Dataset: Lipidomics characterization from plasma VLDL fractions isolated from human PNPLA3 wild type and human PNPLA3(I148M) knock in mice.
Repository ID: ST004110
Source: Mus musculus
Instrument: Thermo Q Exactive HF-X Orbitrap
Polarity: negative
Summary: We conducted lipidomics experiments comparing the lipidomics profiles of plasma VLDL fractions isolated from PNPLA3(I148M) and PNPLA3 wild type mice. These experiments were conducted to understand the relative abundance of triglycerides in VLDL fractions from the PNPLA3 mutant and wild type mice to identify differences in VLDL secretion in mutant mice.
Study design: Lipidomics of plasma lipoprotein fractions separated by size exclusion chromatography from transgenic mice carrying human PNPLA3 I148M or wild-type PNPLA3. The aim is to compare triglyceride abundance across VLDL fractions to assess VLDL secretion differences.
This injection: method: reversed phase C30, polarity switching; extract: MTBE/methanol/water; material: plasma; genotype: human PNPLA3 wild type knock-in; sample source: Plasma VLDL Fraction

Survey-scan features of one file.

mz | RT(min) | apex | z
212.911 | 14.99 | 5.8e5 | -
352.854 | 14.99 | 3.3e5 | -
856.609 | 15.05 | 1.1e6 | 1
774.546 | 15.08 | 5.7e5 | 1
212.911 | 15.11 | 3.6e5 | -
248.905 | 15.13 | 6.4e5 | -
248.997 | 15.13 | 3.2e5 | -
249.006 | 15.18 | 3.3e5 | -
212.911 | 15.25 | 3.4e5 | -
249.002 | 15.33 | 3.0e5 | -
776.562 | 15.38 | 5.8e5 | 1
249.042 | 15.46 | 5.8e5 | -
348.870 | 15.49 | 3.2e5 | -
750.546 | 15.50 | 3.6e5 | 1
844.609 | 15.50 | 3.0e5 | -
248.985 | 15.53 | 1.1e6 | -
829.646 | 15.66 | 4.7e5 | 1
248.897 | 15.78 | 5.5e5 | -
752.561 | 15.78 | 3.9e5 | 1
806.594 | 15.80 | 3.0e5 | 1
832.609 | 15.87 | 1.9e6 | 1
855.661 | 15.89 | 1.0e6 | 1
248.964 | 15.92 | 1.0e6 | -
248.900 | 15.92 | 8.1e5 | -
249.050 | 16.00 | 5.2e5 | -
248.945 | 16.09 | 2.7e5 | -
829.646 | 16.12 | 3.4e5 | -
249.002 | 16.15 | 3.0e5 | -
249.047 | 16.16 | 8.9e5 | -
248.997 | 16.25 | 3.0e5 | -
242.944 | 16.30 | 5.7e5 | -
249.050 | 16.37 | 4.1e5 | -
843.661 | 16.39 | 3.3e5 | 1
248.945 | 16.39 | 2.8e5 | -
249.006 | 16.46 | 3.1e5 | -
248.964 | 16.52 | 9.6e5 | -
248.949 | 16.55 | 2.9e5 | -
249.050 | 16.61 | 5.9e5 | -
248.997 | 16.68 | 2.7e5 | -
249.008 | 16.81 | 2.8e5 | -
249.042 | 16.83 | 7.0e5 | -
248.949 | 16.83 | 2.7e5 | -
804.592 | 16.84 | 2.9e5 | 1
248.901 | 16.92 | 8.8e5 | -
857.677 | 17.01 | 4.8e6 | 1
925.664 | 17.02 | 4.5e5 | 1
248.898 | 17.04 | 6.8e5 | -
713.621 | 17.11 | 6.6e5 | 1
781.608 | 17.11 | 3.5e5 | 1
249.046 | 17.17 | 8.5e5 | -
780.593 | 17.17 | 3.7e5 | -
854.674 | 17.18 | 3.4e5 | 1
248.940 | 17.18 | 3.3e5 | -
248.904 | 17.20 | 7.1e5 | -
831.662 | 17.24 | 2.1e6 | 1
249.006 | 17.24 | 3.5e5 | -
248.961 | 17.27 | 2.9e6 | -
249.041 | 17.29 | 4.7e5 | -
248.959 | 17.33 | 6.5e5 | -
828.659 | 17.37 | 3.7e5 | 1
346.872 | 17.39 | 4.4e5 | -
348.870 | 17.39 | 2.7e5 | -
248.945 | 17.52 | 3.2e5 | -
226.966 | 17.74 | 2.8e5 | -
248.898 | 17.80 | 6.9e5 | -
845.677 | 17.83 | 7.0e5 | 1
249.049 | 17.86 | 6.6e5 | -
310.931 | 17.87 | 2.8e5 | -
248.962 | 17.92 | 3.4e6 | -
212.911 | 17.93 | 4.9e5 | -
1011.873 | 17.95 | 4.3e5 | 1
346.872 | 17.99 | 4.1e5 | -
348.870 | 17.99 | 3.2e5 | -
692.621 | 18.00 | 5.6e5 | 1
760.608 | 18.00 | 2.6e5 | 1
248.961 | 18.05 | 3.2e6 | -
248.897 | 18.05 | 7.2e5 | -
248.961 | 18.11 | 3.4e6 | -
666.606 | 18.19 | 4.0e5 | 1
212.911 | 18.19 | 3.3e5 | -
248.901 | 18.26 | 8.3e5 | -
249.049 | 18.26 | 6.0e5 | -
212.911 | 18.26 | 5.3e5 | -
346.872 | 18.26 | 5.1e5 | -
348.869 | 18.26 | 2.7e5 | -
249.042 | 18.27 | 5.9e5 | -
249.046 | 18.30 | 8.3e5 | -
859.693 | 18.35 | 1.3e6 | 1
1011.873 | 18.48 | 8.9e5 | 1
348.870 | 18.57 | 3.3e5 | -
346.872 | 18.58 | 5.2e5 | -
680.621 | 18.69 | 2.6e5 | 1
248.945 | 18.74 | 3.0e5 | -
249.002 | 18.83 | 3.3e5 | -
248.949 | 18.85 | 2.7e5 | -
346.872 | 18.88 | 3.7e5 | -
248.941 | 18.98 | 3.2e5 | -
248.944 | 19.04 | 2.8e5 | -
248.897 | 19.05 | 5.3e5 | -
248.997 | 19.05 | 2.8e5 | -
694.637 | 19.10 | 6.8e5 | 1
762.627 | 19.10 | 3.3e5 | 1
539.787 | 19.10 | 3.0e5 | -
249.049 | 19.11 | 6.7e5 | -
557.834 | 19.11 | 2.8e5 | -
248.901 | 19.14 | 8.5e5 | -
249.006 | 19.14 | 3.4e5 | -
348.870 | 19.17 | 3.4e5 | -
248.898 | 19.18 | 6.3e5 | -
248.940 | 19.21 | 3.6e5 | -
248.901 | 19.27 | 8.3e5 | -
257.939 | 19.29 | 9.1e5 | -
346.872 | 19.29 | 4.9e5 | -
500.785 | 19.29 | 3.0e5 | -
248.905 | 19.30 | 5.6e5 | -
249.042 | 19.40 | 6.4e5 | -
249.049 | 19.52 | 6.5e5 | -
346.872 | 19.58 | 3.5e5 | -
348.870 | 19.58 | 2.7e5 | -
346.872 | 19.72 | 3.7e5 | -
249.048 | 19.90 | 7.3e5 | -
248.904 | 19.90 | 6.3e5 | -
248.941 | 19.90 | 2.8e5 | -
248.997 | 19.93 | 2.6e5 | -
249.042 | 19.95 | 5.3e5 | -
249.006 | 20.15 | 2.9e5 | -
248.900 | 20.24 | 8.2e5 | -
248.993 | 20.24 | 4.6e5 | -
346.872 | 20.25 | 3.0e5 | -
248.943 | 20.30 | 3.0e5 | -
249.042 | 20.31 | 6.6e5 | -
248.904 | 20.46 | 7.1e5 | -
346.872 | 20.56 | 3.1e5 | -
348.870 | 20.56 | 2.9e5 | -
248.940 | 20.63 | 3.3e5 | -
248.897 | 20.72 | 7.4e5 | -
248.985 | 20.80 | 1.1e6 | -
248.901 | 20.80 | 9.3e5 | -
249.041 | 20.81 | 6.3e5 | -
249.048 | 20.91 | 7.8e5 | -
346.872 | 20.94 | 2.9e5 | -
248.958 | 20.97 | 5.5e5 | -
248.905 | 21.00 | 5.7e5 | -
249.006 | 21.04 | 3.6e5 | -
248.897 | 21.06 | 6.6e5 | -
249.005 | 21.17 | 3.4e5 | -
249.002 | 21.19 | 3.3e5 | -
248.940 | 21.20 | 3.6e5 | -
502.903 | 21.23 | 3.6e5 | -
520.911 | 21.25 | 2.3e6 | 1
249.964 | 21.25 | 1.1e6 | 1
331.973 | 21.25 | 4.9e5 | -
353.955 | 21.25 | 3.4e5 | -
253.145 | 21.25 | 2.9e5 | -
306.919 | 21.25 | 2.8e5 | -
516.919 | 21.25 | 2.7e5 | -
452.923 | 21.26 | 5.1e5 | -
504.900 | 21.26 | 3.4e5 | 1
688.958 | 21.32 | 3.1e5 | -
249.042 | 21.35 | 6.5e5 | -
248.958 | 21.38 | 4.2e5 | -
248.945 | 21.38 | 2.7e5 | -
248.905 | 21.42 | 4.9e5 | -
249.006 | 21.67 | 3.4e5 | -
248.944 | 21.67 | 2.8e5 | -
248.940 | 21.69 | 3.1e5 | -
518.916 | 21.72 | 3.2e5 | -
552.877 | 21.74 | 2.8e5 | -
249.049 | 21.76 | 8.0e5 | -
248.896 | 21.79 | 3.8e5 | -
427.972 | 21.82 | 3.5e5 | -
248.904 | 21.91 | 7.0e5 | -
248.941 | 21.92 | 3.7e5 | -
293.176 | 21.93 | 6.4e5 | -
353.955 | 21.96 | 4.4e5 | -
374.907 | 21.96 | 3.9e5 | -
212.988 | 21.96 | 2.7e5 | -
248.962 | 21.98 | 1.8e7 | 1
384.936 | 21.98 | 3.4e6 | 1
316.948 | 21.98 | 1.6e6 | 1
265.071 | 21.98 | 1.4e6 | 1
383.080 | 21.98 | 1.3e6 | 1
452.923 | 21.98 | 7.1e5 | -
331.973 | 21.98 | 5.4e5 | -
306.919 | 21.98 | 3.8e5 | -
272.051 | 21.98 | 3.7e5 | -
330.112 | 21.98 | 3.5e5 | -
1027.867 | 21.98 | 3.1e5 | 1
735.582 | 21.98 | 3.0e5 | -
588.899 | 21.98 | 2.8e5 | -
237.076 | 21.98 | 2.8e5 | -
238.932 | 21.98 | 2.7e5 | -
355.087 | 21.98 | 2.6e5 | -
280.940 | 21.99 | 2.4e6 | -
357.065 | 21.99 | 5.7e5 | -
248.900 | 22.02 | 9.5e5 | -
249.006 | 22.02 | 3.7e5 | -
500.439 | 22.04 | 3.1e5 | -
584.533 | 22.04 | 3.0e5 | -
249.002 | 22.07 | 3.4e5 | -
230.047 | 22.15 | 5.5e5 | -
543.027 | 22.18 | 2.8e5 | -
248.897 | 22.21 | 6.8e5 | -
248.997 | 22.23 | 3.2e5 | -
426.968 | 22.24 | 4.1e6 | 1
244.114 | 22.31 | 4.8e5 | -
248.962 | 22.33 | 1.8e7 | 1
312.043 | 22.33 | 2.1e6 | 1
265.071 | 22.33 | 1.4e6 | 1
306.106 | 22.33 | 1.1e6 | -
251.091 | 22.33 | 5.4e5 | -
306.919 | 22.33 | 5.1e5 | -
374.907 | 22.33 | 3.8e5 | -
453.432 | 22.33 | 3.5e5 | 1
442.895 | 22.33 | 3.1e5 | -
635.636 | 22.33 | 3.0e5 | 1
346.997 | 22.33 | 2.8e5 | -
237.076 | 22.33 | 2.7e5 | -
369.103 | 22.33 | 2.7e5 | -
509.494 | 22.33 | 2.7e5 | -
316.948 | 22.34 | 1.5e6 | -
281.084 | 22.34 | 1.0e6 | 1
452.923 | 22.34 | 9.2e5 | -
263.985 | 22.34 | 7.4e5 | -
247.105 | 22.34 | 6.5e5 | -
331.973 | 22.34 | 6.0e5 | -
353.955 | 22.34 | 5.4e5 | -
238.932 | 22.34 | 3.9e5 | -
747.618 | 22.34 | 3.5e5 | -
621.620 | 22.34 | 2.9e5 | 1
725.643 | 22.36 | 5.4e5 | -
481.463 | 22.36 | 3.9e5 | 1
330.112 | 22.36 | 3.5e5 | -
249.006 | 22.36 | 3.1e5 | -
385.939 | 22.36 | 2.7e5 | -
226.978 | 22.37 | 1.0e6 | -
527.467 | 22.39 | 1.1e6 | -
249.041 | 22.39 | 6.8e5 | -
583.530 | 22.40 | 6.3e5 | -
248.993 | 22.40 | 5.1e5 | -
249.002 | 22.40 | 3.3e5 | -
248.949 | 22.40 | 2.7e5 | -
639.593 | 22.43 | 4.0e5 | -
543.027 | 22.46 | 3.3e5 | -
426.968 | 22.53 | 4.1e6 | -
249.008 | 22.55 | 2.8e5 | -
248.897 | 22.58 | 5.0e5 | -
427.971 | 22.65 | 4.0e5 | -
248.941 | 22.65 | 2.9e5 | -
611.562 | 22.67 | 5.1e5 | -
249.045 | 22.73 | 8.8e5 | -
467.447 | 22.76 | 4.3e5 | -
701.585 | 22.76 | 3.1e5 | -
248.962 | 22.77 | 2.0e7 | 1
588.898 | 22.77 | 4.2e5 | -
374.907 | 22.77 | 4.0e5 | -
272.050 | 22.77 | 3.8e5 | -
355.087 | 22.77 | 3.2e5 | -
709.647 | 22.77 | 3.1e5 | -
495.479 | 22.77 | 2.9e5 | 1
333.938 | 22.77 | 2.8e5 | -
357.103 | 22.79 | 2.9e7 | 1
329.108 | 22.79 | 5.3e6 | 1
279.087 | 22.79 | 2.9e6 | 1
343.087 | 22.79 | 2.6e6 | 1
289.116 | 22.79 | 2.1e6 | 1
275.100 | 22.79 | 1.2e6 | -
452.923 | 22.79 | 1.1e6 | -
263.985 | 22.79 | 7.7e5 | -
371.119 | 22.79 | 7.4e5 | -
331.973 | 22.79 | 7.2e5 | -
343.124 | 22.79 | 6.3e5 | -
299.098 | 22.79 | 4.4e5 | -
212.988 | 22.79 | 3.5e5 | -
287.099 | 22.79 | 3.1e5 | -
346.997 | 22.79 | 2.7e5 | -
237.076 | 22.79 | 2.6e5 | -
315.093 | 22.80 | 6.4e6 | 1
248.967 | 22.80 | 4.8e6 | -
243.110 | 22.80 | 4.5e6 | -
286.066 | 22.80 | 3.2e6 | 1
316.948 | 22.80 | 2.2e6 | 1
745.612 | 22.80 | 2.2e6 | 1
729.617 | 22.80 | 1.8e6 | 1
265.071 | 22.80 | 1.4e6 | 1
251.091 | 22.80 | 6.3e5 | -
306.919 | 22.80 | 5.4e5 | -
372.113 | 22.80 | 5.3e5 | -
353.955 | 22.80 | 5.3e5 | -
244.055 | 22.80 | 4.2e5 | -
238.932 | 22.80 | 4.0e5 | -
399.960 | 22.80 | 3.5e5 | -
1027.867 | 22.80 | 3.1e5 | -
310.931 | 22.80 | 2.9e5 | -
369.103 | 22.80 | 2.8e5 | -
229.094 | 22.82 | 1.8e6 | 1
439.416 | 22.82 | 4.0e5 | 1
442.895 | 22.82 | 3.1e5 | -
509.494 | 22.82 | 3.1e5 | -
467.948 | 22.82 | 2.6e5 | 2
248.901 | 22.84 | 9.4e5 | -
222.969 | 22.84 | 3.4e5 | -
248.993 | 22.88 | 5.1e5 | -
667.624 | 22.88 | 3.2e5 | -
249.002 | 22.89 | 3.3e5 | -
543.027 | 22.95 | 2.8e5 | -
426.968 | 22.98 | 4.3e6 | 1
248.949 | 22.98 | 2.8e5 | -
695.656 | 22.98 | 2.8e5 | -
528.470 | 22.99 | 4.4e5 | -
499.436 | 23.01 | 7.8e5 | -
556.501 | 23.01 | 4.1e5 | -
770.962 | 23.04 | 2.7e5 | -
513.452 | 23.10 | 3.5e5 | -
248.898 | 23.20 | 7.3e5 | -
248.898 | 23.32 | 6.1e5 | -
249.005 | 23.32 | 2.9e5 | -
249.045 | 23.38 | 8.2e5 | -
248.906 | 23.38 | 4.0e5 | -
249.042 | 23.54 | 7.0e5 | -
248.896 | 23.65 | 4.5e5 | -
249.005 | 23.69 | 3.0e5 | -
249.041 | 23.77 | 4.3e5 | -
248.940 | 23.78 | 3.0e5 | -
249.049 | 23.79 | 7.8e5 | -
249.002 | 23.79 | 2.9e5 | -
229.044 | 23.82 | 8.6e6 | -
249.006 | 23.91 | 3.3e5 | -
813.599 | 23.93 | 3.2e5 | -
248.896 | 23.94 | 3.5e5 | -
557.834 | 23.97 | 2.9e5 | -
294.982 | 24.12 | 2.6e5 | -
248.898 | 24.16 | 7.2e5 | -
346.872 | 24.16 | 3.4e5 | -
348.870 | 24.16 | 2.9e5 | -
557.834 | 24.16 | 2.7e5 | -
230.047 | 24.19 | 7.0e5 | -
248.985 | 24.20 | 1.1e6 | -
248.942 | 24.34 | 3.4e5 | -
248.997 | 24.35 | 3.1e5 | -
555.498 | 24.45 | 8.3e5 | -
485.420 | 24.47 | 2.7e5 | -
403.093 | 24.50 | 2.6e5 | -
249.004 | 24.57 | 3.3e5 | -
249.042 | 24.63 | 6.1e5 | -
248.898 | 24.67 | 7.7e5 | -
248.901 | 24.71 | 8.7e5 | -
248.943 | 24.83 | 3.4e5 | -
230.986 | 24.86 | 3.0e5 | -
249.048 | 25.11 | 6.5e5 | -
249.045 | 25.17 | 9.4e5 | -
248.902 | 25.18 | 8.6e5 | -
249.042 | 25.18 | 5.6e5 | -
248.944 | 25.20 | 2.6e5 | -
251.092 | 25.31 | 4.7e5 | -
367.135 | 25.33 | 5.7e5 | 1
201.099 | 25.33 | 4.0e5 | -
343.124 | 25.33 | 3.7e5 | -
329.108 | 25.34 | 8.9e6 | 1
215.115 | 25.34 | 4.3e6 | 1
299.098 | 25.34 | 6.7e5 | -
231.110 | 25.34 | 4.4e5 | -
261.121 | 25.36 | 3.2e6 | 1
452.923 | 25.36 | 9.4e5 | -
359.169 | 25.36 | 5.6e5 | -
588.899 | 25.36 | 4.7e5 | -
375.164 | 25.36 | 3.0e5 | -
656.886 | 25.36 | 2.9e5 | -
443.151 | 25.36 | 2.7e5 | -
316.948 | 25.37 | 2.4e6 | 1
427.156 | 25.37 | 9.0e5 | 1
329.158 | 25.37 | 8.4e5 | 1
343.174 | 25.37 | 7.4e5 | -
389.180 | 25.37 | 6.6e5 | -
313.163 | 25.37 | 4.8e5 | -
378.919 | 25.37 | 4.2e5 | -
415.157 | 25.37 | 3.5e5 | -
386.130 | 25.37 | 3.3e5 | -
371.169 | 25.37 | 3.0e5 | -
457.167 | 25.39 | 8.4e5 | 1
294.954 | 25.39 | 6.8e5 | 1
310.931 | 25.39 | 5.5e5 | -
227.028 | 25.39 | 4.6e5 | -
362.941 | 25.39 | 4.3e5 | 1
362.876 | 25.39 | 4.0e5 | 1
371.901 | 25.39 | 3.2e5 | -
226.966 | 25.40 | 1.3e6 | 1
242.944 | 25.40 | 9.3e5 | -
249.043 | 25.40 | 4.7e5 | -
248.902 | 25.41 | 4.9e5 | -
299.919 | 25.41 | 4.7e5 | -
303.914 | 25.41 | 3.9e5 | -
235.926 | 25.43 | 5.2e6 | 1
231.932 | 25.43 | 2.5e6 | -
500.785 | 25.43 | 8.3e5 | 1
254.991 | 25.43 | 5.3e5 | -
539.788 | 25.43 | 4.0e5 | -
233.931 | 25.43 | 3.9e5 | -
557.834 | 25.43 | 3.2e5 | -
352.854 | 25.44 | 6.1e5 | -
